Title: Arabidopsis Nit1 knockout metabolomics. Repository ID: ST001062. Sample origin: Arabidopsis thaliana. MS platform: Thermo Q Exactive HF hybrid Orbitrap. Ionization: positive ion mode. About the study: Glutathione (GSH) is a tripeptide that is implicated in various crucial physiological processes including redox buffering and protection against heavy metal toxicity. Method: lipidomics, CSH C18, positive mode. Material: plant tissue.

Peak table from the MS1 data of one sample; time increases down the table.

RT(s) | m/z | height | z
658 | 423.3992 | 3.4e6 | 1
658 | 913.7791 | 2.5e6 | 1
658 | 806.5348 | 2.3e6 | 1
658 | 403.7708 | 1.9e6 | 2
658 | 613.5719 | 1.5e6 | 1
658 | 830.7767 | 1.1e6 | 1
658 | 383.3678 | 1.1e6 | 1
659 | 214.1021 | 1.3e6 | -
659 | 214.0737 | 6.7e5 | -
661 | 392.7785 | 5.9e5 | 2
661 | 214.0804 | 1.9e6 | -
661 | 784.5495 | 9.6e5 | 1
661 | 844.7921 | 1.3e6 | 1
661 | 395.3678 | 1.0e6 | -
661 | 463.4304 | 8.6e5 | -
661 | 327.3051 | 8.4e5 | 1
661 | 325.2896 | 6.0e5 | -
663 | 214.1014 | 1.2e6 | -
664 | 562.5357 | 1.4e6 | 1
664 | 825.7386 | 1.3e6 | 1
664 | 726.7139 | 1.2e6 | 1
664 | 492.4054 | 6.0e5 | -
664 | 839.7055 | 5.9e5 | -
665 | 850.5972 | 1.4e6 | 1
665 | 214.1012 | 1.1e6 | -
666 | 214.0742 | 6.2e5 | -
666 | 425.8021 | 4.6e6 | 2
666 | 913.7789 | 1.4e6 | 1
666 | 613.5720 | 5.6e5 | -
666 | 131.1626 | 2.6e6 | -
666 | 410.7786 | 7.7e5 | 2
668 | 409.3836 | 8.0e5 | 1
668 | 696.6670 | 7.6e5 | 1
668 | 1026.8351 | 1.8e6 | 1
668 | 747.6091 | 1.7e6 | 1
668 | 562.5358 | 1.2e6 | 1
668 | 327.3051 | 7.7e5 | 1
668 | 990.9387 | 7.3e5 | 1
669 | 681.6346 | 6.2e5 | 1
670 | 953.8106 | 1.1e6 | 1
670 | 904.8349 | 7.3e5 | 1
670 | 1025.8315 | 2.1e6 | -
670 | 956.8660 | 1.4e6 | 1
670 | 930.8501 | 1.1e6 | 1
671 | 808.5505 | 3.2e6 | -
671 | 404.7786 | 2.6e6 | -
671 | 163.1331 | 1.9e6 | -
671 | 1000.8496 | 1.0e6 | 1
671 | 214.1008 | 1.4e6 | -
672 | 131.1626 | 2.6e6 | -
672 | 809.5537 | 1.7e6 | 1
672 | 405.2804 | 1.6e6 | 2
674 | 858.8080 | 1.4e6 | 1
674 | 216.0948 | 1.1e6 | -
675 | 141.0006 | 4.4e6 | -
676 | 214.1057 | 6.0e5 | -
676 | 613.5718 | 8.3e5 | 1
677 | 915.7946 | 1.8e6 | 1
677 | 424.7941 | 1.4e6 | 2
677 | 722.6826 | 3.0e6 | 1
677 | 727.6379 | 1.9e6 | 1
677 | 1006.8965 | 1.3e6 | 1
677 | 848.5817 | 6.5e5 | 1
679 | 163.1331 | 1.7e6 | -
679 | 846.8077 | 2.4e6 | 1
679 | 826.5974 | 8.7e5 | 1
679 | 411.7863 | 8.5e5 | 2
680 | 413.2669 | 3.0e6 | -
680 | 413.8020 | 2.8e6 | 2
680 | 131.1626 | 2.7e6 | -
680 | 323.1971 | 6.5e5 | 1
680 | 317.1153 | 6.3e5 | -
680 | 352.2489 | 6.1e5 | 1
681 | 226.9517 | 9.6e5 | -
681 | 864.7662 | 6.8e5 | -
682 | 214.1021 | 1.4e6 | -
682 | 863.7634 | 7.3e5 | -
683 | 898.8391 | 2.7e6 | 1
683 | 858.8080 | 2.6e6 | 1
683 | 903.7947 | 6.4e5 | 1
683 | 806.5346 | 1.0e6 | 1
683 | 144.1750 | 7.3e5 | -
683 | 403.7707 | 6.7e5 | 2
683 | 149.0186 | 5.6e5 | -
684 | 214.1017 | 1.4e6 | -
684 | 214.0743 | 5.9e5 | -
684 | 915.7947 | 1.2e6 | 1
685 | 910.8390 | 4.9e6 | 1
686 | 392.7785 | 4.6e6 | 2
686 | 545.5091 | 3.8e6 | 1
686 | 846.8079 | 3.4e6 | 1
686 | 851.7631 | 1.5e6 | 1
686 | 167.0342 | 6.4e5 | -
687 | 380.2800 | 9.0e5 | -
689 | 698.6615 | 1.4e6 | 1
689 | 997.8153 | 1.1e6 | 1
689 | 1004.9106 | 7.0e5 | 1
689 | 681.6348 | 5.0e6 | 1
689 | 850.5976 | 7.0e5 | 1
689 | 244.2169 | 6.4e5 | 2
689 | 426.3038 | 9.0e5 | 2
691 | 425.8021 | 1.7e6 | 1
691 | 1003.8969 | 7.6e5 | -
694 | 209.0812 | 2.0e6 | -
694 | 397.3835 | 1.7e6 | 1
695 | 141.0006 | 4.4e6 | -
695 | 214.1022 | 1.7e6 | -
695 | 236.0730 | 1.4e6 | 1
695 | 279.1777 | 6.0e5 | -
696 | 808.5503 | 1.8e6 | -
696 | 404.7786 | 1.6e6 | 2
696 | 1059.0010 | 1.4e6 | -
696 | 891.7945 | 1.0e6 | 1
696 | 912.8551 | 9.7e5 | 1
696 | 1061.0080 | 6.6e5 | -
696 | 214.1056 | 6.2e5 | -
697 | 848.8231 | 2.4e6 | 1
697 | 1060.0041 | 1.2e6 | -
697 | 613.5720 | 9.4e5 | 1
697 | 809.5534 | 9.0e5 | 1
698 | 752.7296 | 5.9e5 | -
699 | 1016.9172 | 1.3e6 | 1
699 | 163.1483 | 9.0e5 | -
699 | 245.2268 | 8.4e5 | -
699 | 751.7088 | 6.7e5 | -
699 | 261.2581 | 5.7e5 | -
699 | 287.2738 | 2.1e6 | 1
699 | 233.2267 | 1.6e6 | -
699 | 133.1013 | 1.2e6 | -
699 | 181.4269 | 1.2e6 | -
699 | 271.2424 | 7.1e5 | -
700 | 707.6723 | 2.4e6 | -
700 | 737.6956 | 9.3e5 | 1
700 | 725.7622 | 8.4e5 | -
700 | 378.1838 | 8.3e5 | -
700 | 360.8264 | 7.6e5 | -
700 | 938.8700 | 6.1e5 | -
700 | 161.1326 | 5.3e6 | 1
700 | 147.1170 | 4.5e6 | 1
700 | 175.1484 | 3.8e6 | 1
700 | 370.3440 | 3.6e6 | -
700 | 181.1710 | 3.5e6 | 2
700 | 149.1328 | 2.4e6 | -
700 | 219.2111 | 2.2e6 | 1
700 | 181.1762 | 2.2e6 | 2
700 | 386.3783 | 2.0e6 | 1
700 | 181.4218 | 2.0e6 | -
700 | 708.6747 | 1.9e6 | -
700 | 229.1955 | 1.6e6 | -
700 | 215.1797 | 1.6e6 | -
700 | 273.2579 | 1.5e6 | -
700 | 247.2424 | 1.5e6 | -
700 | 285.2581 | 1.4e6 | -
700 | 725.6256 | 1.0e6 | -
700 | 745.6275 | 1.0e6 | -
700 | 201.1640 | 9.7e5 | -
700 | 301.2895 | 8.6e5 | -
700 | 304.2119 | 7.9e5 | -
700 | 367.3368 | 7.6e5 | -
700 | 179.1797 | 6.3e5 | -
700 | 243.2111 | 5.6e6 | 1
700 | 135.1170 | 3.4e6 | 1
700 | 257.2267 | 3.4e6 | -
700 | 203.1797 | 2.8e6 | 1
700 | 189.1640 | 2.0e6 | -
700 | 259.2424 | 1.8e6 | -
700 | 217.1953 | 1.8e6 | -
700 | 205.1955 | 1.5e6 | -
700 | 313.2893 | 1.1e6 | -
700 | 299.2736 | 9.2e5 | -
700 | 360.8359 | 9.0e5 | -
700 | 378.1734 | 7.9e5 | -
700 | 241.1954 | 7.4e5 | -
700 | 193.1955 | 7.3e5 | -
700 | 131.0857 | 7.0e5 | -
700 | 234.2301 | 6.3e5 | -
700 | 159.1171 | 5.9e5 | -
701 | 350.2547 | 7.9e5 | -
703 | 812.5809 | 1.8e6 | 1
703 | 413.8019 | 1.3e6 | 2
703 | 406.7936 | 9.3e5 | 2
703 | 826.5966 | 5.9e5 | -
703 | 214.1002 | 1.0e6 | -
704 | 952.8861 | 2.2e6 | 1
704 | 931.8263 | 1.1e6 | 1
704 | 912.8545 | 8.7e5 | 1
704 | 891.7940 | 8.6e5 | 1
704 | 613.5717 | 7.6e5 | 1
705 | 226.9517 | 7.5e5 | -
706 | 681.6346 | 5.2e6 | 1
706 | 698.6613 | 2.0e6 | 1
706 | 1005.9144 | 9.0e5 | 1
706 | 999.8309 | 7.4e5 | 1
706 | 244.7209 | 6.2e5 | -
707 | 214.0742 | 5.9e5 | -
707 | 784.5501 | 3.2e6 | 1
707 | 392.7785 | 2.7e6 | 2
707 | 214.1012 | 1.2e6 | -
708 | 545.5091 | 1.9e6 | 1
708 | 874.8389 | 1.8e6 | 1
708 | 619.6187 | 1.5e6 | 1
708 | 919.8256 | 1.4e6 | 1
710 | 413.2669 | 2.7e6 | 1
710 | 966.9024 | 1.4e6 | 1
710 | 908.8665 | 1.1e6 | 1
710 | 216.9231 | 6.5e5 | -
711 | 323.1972 | 5.5e5 | 1
712 | 131.1626 | 2.7e6 | -
712 | 940.8861 | 7.5e5 | 1
713 | 150.0269 | 4.3e6 | -
713 | 875.8424 | 5.6e5 | -
713 | 420.8100 | 7.6e5 | 2
714 | 1049.9044 | 3.3e6 | 1
714 | 749.6972 | 2.0e6 | 1
714 | 824.8237 | 1.3e6 | 1
714 | 766.7236 | 8.4e5 | 1
714 | 840.6130 | 8.2e5 | 1
716 | 1127.0633 | 2.4e6 | 1
717 | 812.5811 | 1.6e6 | 1
717 | 406.7942 | 1.2e6 | 2
717 | 369.3521 | 1.1e6 | 1
717 | 952.9065 | 8.0e5 | 1
717 | 950.7966 | 7.2e5 | 2
717 | 947.8957 | 5.8e5 | 1
717 | 131.1626 | 3.0e6 | -
717 | 784.5498 | 1.7e6 | 1
717 | 392.7785 | 1.3e6 | 2
717 | 864.8543 | 1.2e6 | 1
717 | 919.8275 | 7.4e5 | 1
717 | 339.3052 | 6.1e5 | 1
717 | 341.3210 | 5.5e5 | -
718 | 698.6613 | 2.9e6 | 1
718 | 613.5722 | 8.2e5 | 1
718 | 985.8725 | 7.4e5 | 1
718 | 959.8569 | 5.3e6 | 1
718 | 1017.7882 | 2.5e6 | 2
718 | 619.6186 | 2.0e6 | 1
718 | 1017.2887 | 1.1e6 | -
718 | 238.7209 | 7.3e5 | -
718 | 1006.9382 | 5.7e5 | 1
718 | 238.9717 | 5.5e5 | -
718 | 1007.8939 | 8.2e5 | -
718 | 921.8403 | 8.1e5 | 1
719 | 214.1020 | 1.3e6 | -
719 | 163.1331 | 1.9e6 | -
719 | 214.0804 | 1.6e6 | -
720 | 987.3066 | 7.4e5 | 2
720 | 868.6445 | 1.4e6 | 1
720 | 545.5092 | 1.2e6 | 1
720 | 434.8256 | 1.1e6 | 2
721 | 994.9330 | 4.1e6 | 1
721 | 749.6971 | 2.6e6 | 1
721 | 1020.9488 | 9.9e5 | 1
721 | 766.7244 | 8.7e5 | 1
721 | 1051.9202 | 2.5e6 | 1
721 | 1054.2990 | 2.2e6 | 2
722 | 214.1012 | 1.2e6 | -
722 | 150.0269 | 4.8e6 | -
722 | 1024.3146 | 1.1e6 | 2
722 | 968.9178 | 8.2e5 | 1
722 | 840.6123 | 6.0e5 | 1
722 | 902.8703 | 9.2e5 | 1
722 | 687.6813 | 8.8e5 | 1
723 | 1091.3080 | 3.9e6 | 2
724 | 1061.3249 | 1.5e6 | 2
724 | 214.1018 | 1.3e6 | -
725 | 1113.0116 | 1.5e6 | 1
725 | 980.9383 | 1.0e6 | 1
725 | 339.3054 | 5.8e5 | -
725 | 1098.8343 | 3.5e6 | 2
725 | 896.6749 | 2.8e6 | 1
725 | 448.8409 | 2.6e6 | 2
725 | 1008.9487 | 2.0e6 | 1
725 | 947.8568 | 1.8e6 | 1
725 | 1098.3347 | 1.6e6 | -
725 | 918.9011 | 1.5e6 | 1
725 | 125.5326 | 1.0e6 | -
725 | 125.5881 | 9.9e5 | -
725 | 125.4771 | 8.9e5 | -
725 | 125.6437 | 7.8e5 | -
725 | 630.5981 | 7.7e5 | 1
725 | 429.3734 | 7.6e5 | -
725 | 698.6618 | 6.8e5 | 1
725 | 125.6991 | 5.6e5 | -
725 | 613.5716 | 2.5e6 | 1
725 | 619.6185 | 2.3e6 | 1
725 | 681.6344 | 1.9e6 | 1
725 | 636.6450 | 8.2e5 | 1
725 | 987.8889 | 8.2e5 | 1
726 | 868.6439 | 8.5e5 | 1
726 | 150.0269 | 4.8e6 | -
726 | 1135.8442 | 3.2e6 | 2
726 | 129.6448 | 1.5e6 | -
726 | 129.7002 | 1.4e6 | -
726 | 129.7558 | 1.2e6 | -
726 | 1135.3440 | 1.2e6 | -
726 | 129.5892 | 1.1e6 | -
726 | 129.5337 | 7.0e5 | -
726 | 434.8256 | 6.2e5 | 2
727 | 1048.9797 | 3.7e6 | 1
727 | 749.6969 | 2.3e6 | 1
727 | 445.3682 | 1.8e6 | 1
727 | 1027.9199 | 1.5e6 | 1
727 | 766.7240 | 1.1e6 | 1
727 | 545.5093 | 9.2e5 | 1
727 | 1172.8530 | 2.8e6 | 2
727 | 1172.3536 | 1.2e6 | -
728 | 279.1528 | 1.2e6 | 1
728 | 535.4308 | 1.8e6 | 1
728 | 930.9015 | 1.0e6 | 1
728 | 543.4934 | 9.8e5 | 1
728 | 687.6817 | 8.9e5 | 1
728 | 924.7067 | 8.8e5 | 1
728 | 956.9170 | 5.7e5 | -
728 | 1115.0265 | 1.3e6 | 1
728 | 214.1014 | 1.2e6 | -
728 | 462.8571 | 7.2e5 | -
729 | 448.8412 | 8.7e5 | 2
729 | 131.1626 | 3.4e6 | -
729 | 896.6751 | 1.2e6 | 1
729 | 1008.9704 | 1.0e6 | 1
730 | 996.9488 | 1.8e6 | 1
730 | 1010.9646 | 5.4e6 | 1
730 | 613.5720 | 1.6e6 | 1
730 | 975.8879 | 8.2e5 | 1
731 | 920.9173 | 1.9e6 | 1
731 | 1050.9962 | 5.5e6 | 1
731 | 131.1626 | 3.4e6 | -
731 | 1077.0118 | 6.7e5 | 1
731 | 397.3836 | 6.5e5 | 1
731 | 621.5253 | 6.0e5 | -
732 | 960.9490 | 4.5e6 | 1
732 | 986.9633 | 8.4e5 | 1
732 | 687.6814 | 7.5e5 | 1
732 | 984.9485 | 5.9e5 | 1
732 | 150.0269 | 4.3e6 | -
732 | 1091.0273 | 1.2e6 | 1
733 | 1037.0015 | 8.6e5 | -
734 | 1065.0123 | 9.2e5 | 1
734 | 1024.9795 | 6.1e5 | 1
734 | 1038.9964 | 3.3e6 | 1
734 | 613.5721 | 1.7e6 | -
734 | 1003.9196 | 5.9e5 | -
735 | 948.9484 | 6.9e5 | 1
735 | 1079.0276 | 2.1e6 | 1
735 | 988.9807 | 8.7e5 | -
735 | 397.3838 | 5.5e5 | 1
736 | 689.5881 | 6.6e5 | 1
736 | 850.6185 | 1.4e6 | 1
737 | 225.2096 | 1.4e6 | -
737 | 1026.9960 | 2.1e6 | 1
737 | 211.1940 | 1.9e6 | 1
737 | 214.1057 | 6.0e5 | -
738 | 681.6346 | 2.0e6 | 1
738 | 492.4055 | 1.5e6 | -
738 | 1107.0586 | 1.3e6 | 1
738 | 627.5722 | 1.1e6 | 1
738 | 976.9831 | 5.6e5 | 1
739 | 367.3366 | 9.7e5 | 1
740 | 1055.0274 | 1.3e6 | 1
740 | 698.6618 | 7.3e5 | 1
740 | 614.5751 | 7.2e5 | -
740 | 1088.0515 | 5.7e5 | 1
741 | 1135.0898 | 2.8e6 | 1
741 | 1005.0110 | 1.2e6 | 1
741 | 543.4932 | 6.1e5 | 1
741 | 749.6965 | 7.9e5 | 1
742 | 659.6349 | 4.3e6 | 1
742 | 1049.9621 | 4.0e6 | 1
742 | 1115.0850 | 2.2e6 | 1
742 | 1129.1011 | 6.5e5 | 1
742 | 161.1327 | 5.5e5 | -
742 | 1083.0575 | 6.0e5 | 1
743 | 1123.0899 | 4.0e6 | 1
743 | 1163.1216 | 3.2e6 | 1
744 | 131.1626 | 4.4e6 | -
744 | 1033.0434 | 1.4e6 | 1
744 | 352.2489 | 1.0e6 | -
744 | 1138.1079 | 7.1e5 | -
744 | 129.1025 | 5.5e5 | -
744 | 367.2679 | 2.9e6 | 1
744 | 393.2911 | 9.4e5 | -
744 | 1177.1372 | 8.5e5 | 1
744 | 381.2837 | 6.5e5 | -
744 | 121.0287 | 6.0e5 | -
745 | 1151.1216 | 2.0e6 | 1
746 | 131.1626 | 4.4e6 | 1
746 | 380.2801 | 2.9e6 | -
746 | 1191.1519 | 1.3e6 | 1
746 | 338.3422 | 1.1e6 | -
746 | 1101.1047 | 9.8e5 | 1
746 | 1061.0734 | 9.2e5 | -
746 | 532.4402 | 7.1e5 | 1
746 | 149.0179 | 7.1e5 | -
746 | 149.0165 | 6.6e5 | -
746 | 209.0812 | 4.6e6 | 1
746 | 191.0706 | 3.8e6 | -
746 | 159.0113 | 2.0e6 | 1
746 | 167.0342 | 1.5e6 | -
746 | 961.8382 | 1.0e6 | 1
